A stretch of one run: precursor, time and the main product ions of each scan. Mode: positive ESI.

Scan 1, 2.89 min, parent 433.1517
-----
(215.140 13)
(223.058 3)
(227.001 11)
(245.001 14)
(268.899 11)
(279.112 18)
(308.852 12)
(310.961 12)
(321.019 13)
(326.927 5)
(370.987 3)
(377.093 3)
(414.911 14)
(433.157 100)
-----

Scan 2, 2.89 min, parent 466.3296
-----
(89.056 13)
(209.033 34)
(257.965 23)
(294.307 24)
(294.320 14)
(299.865 33)
(312.318 25)
(312.331 70)
(448.316 100)
(449.139 10)
(449.157 40)
(449.392 30)
-----

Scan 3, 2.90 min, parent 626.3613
-----
(88.114 26)
(445.137 2)
(609.286 2)
(626.363 100)
-----

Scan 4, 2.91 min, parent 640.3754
-----
(59.064 5)
(101.107 2)
(102.128 52)
(583.241 11)
(584.228 36)
(640.366 100)
-----

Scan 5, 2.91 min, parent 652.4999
-----
(309.276 76)
(441.357 3)
(579.206 10)
(579.238 2)
(596.240 2)
(611.294 5)
(635.285 24)
(635.323 28)
(635.344 9)
(635.426 4)
(635.454 7)
(635.490 9)
(652.503 100)
-----

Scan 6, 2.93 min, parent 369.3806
-----
(84.085 3)
(88.117 5)
(89.118 3)
(97.099 2)
(282.179 3)
(324.327 87)
(351.200 7)
(369.382 100)
-----

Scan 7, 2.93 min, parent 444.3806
-----
(59.064 26)
(399.237 11)
(444.382 100)
-----

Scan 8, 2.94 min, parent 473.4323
-----
(59.062 10)
(88.078 5)
(88.113 78)
(473.431 100)
-----

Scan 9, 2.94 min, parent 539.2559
-----
(128.952 13)
(141.064 9)
(159.073 5)
(159.087 5)
(330.917 7)
(494.957 35)
(539.258 100)
-----

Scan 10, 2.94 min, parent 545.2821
-----
(131.020 3)
(144.945 5)
(183.035 15)
(229.003 28)
(379.120 11)
(435.176 100)
-----

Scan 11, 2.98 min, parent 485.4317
-----
(83.083 10)
(83.092 3)
(100.113 100)
(266.143 17)
(323.238 25)
(453.243 68)
-----

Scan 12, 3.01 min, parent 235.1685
-----
(57.075 11)
(163.112 2)
(179.106 24)
(235.167 100)
-----

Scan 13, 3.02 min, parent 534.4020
-----
(88.116 3)
(119.085 15)
(120.091 5)
(133.064 5)
(258.118 4)
(293.139 3)
(369.002 10)
(397.024 3)
(427.094 10)
(433.162 15)
(439.134 25)
(517.238 15)
(517.309 7)
(517.370 100)
-----

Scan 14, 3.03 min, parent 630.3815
-----
(100.111 22)
(119.087 9)
(397.202 5)
(411.171 2)
(517.004 9)
(531.276 76)
(586.182 4)
(630.374 100)
-----

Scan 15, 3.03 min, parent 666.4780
-----
(133.087 11)
(283.258 80)
(335.036 24)
(621.353 24)
(649.435 41)
(649.460 100)
-----

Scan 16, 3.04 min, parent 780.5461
-----
(133.087 1)
(177.110 2)
(221.138 2)
(309.277 14)
(569.411 2)
(763.529 52)
(780.545 100)
-----

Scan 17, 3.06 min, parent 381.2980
-----
(260.960 8)
(323.237 4)
(349.301 18)
(381.296 100)
-----

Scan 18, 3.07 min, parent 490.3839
-----
(83.090 6)
(199.098 12)
(407.240 4)
(430.227 4)
(473.340 100)
(490.387 67)
-----

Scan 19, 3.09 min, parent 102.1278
-----
(58.068 9)
(60.047 91)
(60.084 15)
(61.069 2)
(74.098 6)
(84.084 3)
(102.130 100)
-----

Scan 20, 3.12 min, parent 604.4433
-----
(111.046 3)
(195.120 4)
(219.172 2)
(309.279 19)
(587.411 100)
(604.440 42)
-----

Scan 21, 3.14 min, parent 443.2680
-----
(309.208 40)
(323.229 100)
(383.233 17)
(383.251 37)
(383.291 2)
-----

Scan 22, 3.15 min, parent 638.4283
-----
(59.065 27)
(337.030 16)
(363.171 6)
(525.183 10)
(526.179 44)
(526.204 3)
(581.235 7)
(582.226 7)
(582.248 100)
(593.354 39)
(636.277 7)
(638.437 82)
-----

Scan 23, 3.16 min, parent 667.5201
-----
(309.210 26)
(323.225 23)
(323.258 1)
(327.224 1)
(341.237 1)
(383.249 5)
(415.279 1)
(607.483 6)
(607.503 10)
(607.538 1)
(667.521 100)
-----

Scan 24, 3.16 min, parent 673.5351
-----
(315.224 7)
(329.243 100)
(367.281 17)
(389.263 6)
(673.538 43)
-----

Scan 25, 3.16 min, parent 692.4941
-----
(111.043 2)
(133.090 2)
(247.246 2)
(283.164 2)
(283.181 7)
(307.269 2)
(309.277 31)
(675.429 11)
(675.473 50)
(675.507 4)
(692.496 100)
-----

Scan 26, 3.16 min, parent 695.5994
-----
(350.306 3)
(351.309 100)
(580.544 7)
(695.604 27)
-----

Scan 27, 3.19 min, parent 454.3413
-----
(305.279 3)
(327.293 1)
(328.290 12)
(401.333 1)
(413.270 14)
(419.359 5)
(436.285 4)
(454.342 100)
-----

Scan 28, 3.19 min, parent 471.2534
-----
(143.115 4)
(328.290 61)
(412.164 6)
(413.269 9)
(436.294 9)
(471.256 100)
-----

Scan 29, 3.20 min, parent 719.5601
-----
(184.070 5)
(329.242 20)
(413.267 34)
(437.325 3)
(521.353 4)
(659.295 100)
(675.483 6)
(675.504 19)
(677.282 16)
(719.568 84)
-----

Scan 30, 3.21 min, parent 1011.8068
-----
(309.209 8)
(635.497 7)
(653.484 3)
(667.521 100)
(727.486 7)
(727.534 5)
(727.549 2)
(727.563 4)
(938.695 3)
(951.683 5)
(951.714 9)
(951.740 7)
(993.692 2)
(1011.814 75)
-----

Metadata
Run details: run type: pooled QC; method: positive ion mode
Dataset: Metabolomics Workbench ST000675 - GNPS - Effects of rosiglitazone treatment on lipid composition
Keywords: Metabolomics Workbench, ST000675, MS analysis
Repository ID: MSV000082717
